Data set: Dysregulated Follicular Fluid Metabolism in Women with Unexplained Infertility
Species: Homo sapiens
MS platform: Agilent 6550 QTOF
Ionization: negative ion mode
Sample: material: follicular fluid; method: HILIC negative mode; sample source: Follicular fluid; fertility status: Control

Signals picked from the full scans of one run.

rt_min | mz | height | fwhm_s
0.80 | 606.995 | 7.4e2 | 26
0.80 | 329.225 | 7.3e2 | 42
0.80 | 558.189 | 7.1e2 | 17
0.80 | 268.980 | 6.5e2 | 17
0.80 | 528.215 | 6.4e2 | 11
0.82 | 153.015 | 1.0e3 | 15
0.82 | 485.176 | 9.8e2 | 23
0.82 | 752.998 | 9.0e2 | 18
0.82 | 473.165 | 8.7e2 | 35
0.82 | 370.991 | 8.1e2 | 28
0.82 | 883.021 | 8.0e2 | 27
0.82 | 628.549 | 7.8e2 | 34
0.82 | 993.029 | 7.6e2 | 21
0.82 | 913.000 | 7.0e2 | 10
0.82 | 310.986 | 6.8e2 | 32
0.82 | 709.002 | 6.6e2 | 16
0.82 | 419.117 | 5.4e2 | 19
0.82 | 990.033 | 5.3e2 | 29
0.88 | 220.059 | 9.8e2 | 22
0.88 | 731.001 | 8.7e2 | 50
0.88 | 286.765 | 7.7e2 | 29
0.88 | 865.006 | 7.7e2 | 36
0.88 | 210.836 | 6.7e2 | 21
0.88 | 546.999 | 6.5e2 | 16
0.90 | 665.005 | 9.1e2 | 37
0.90 | 138.015 | 9.1e2 | 22
0.90 | 295.170 | 8.9e2 | 24
0.90 | 993.017 | 8.3e2 | 26
0.90 | 889.004 | 7.9e2 | 10
0.90 | 921.007 | 7.4e2 | 10
0.93 | 650.999 | 8.1e2 | 17
0.97 | 869.010 | 9.7e2 | 54
0.97 | 675.004 | 9.6e2 | 49
1.03 | 654.999 | 1.0e3 | 35
1.03 | 584.999 | 7.6e2 | 41
1.03 | 562.998 | 7.6e2 | 51
1.11 | 809.011 | 9.8e2 | 20
1.11 | 757.007 | 8.3e2 | 62
1.11 | 607.008 | 8.1e2 | 17
1.11 | 560.996 | 6.9e2 | 31
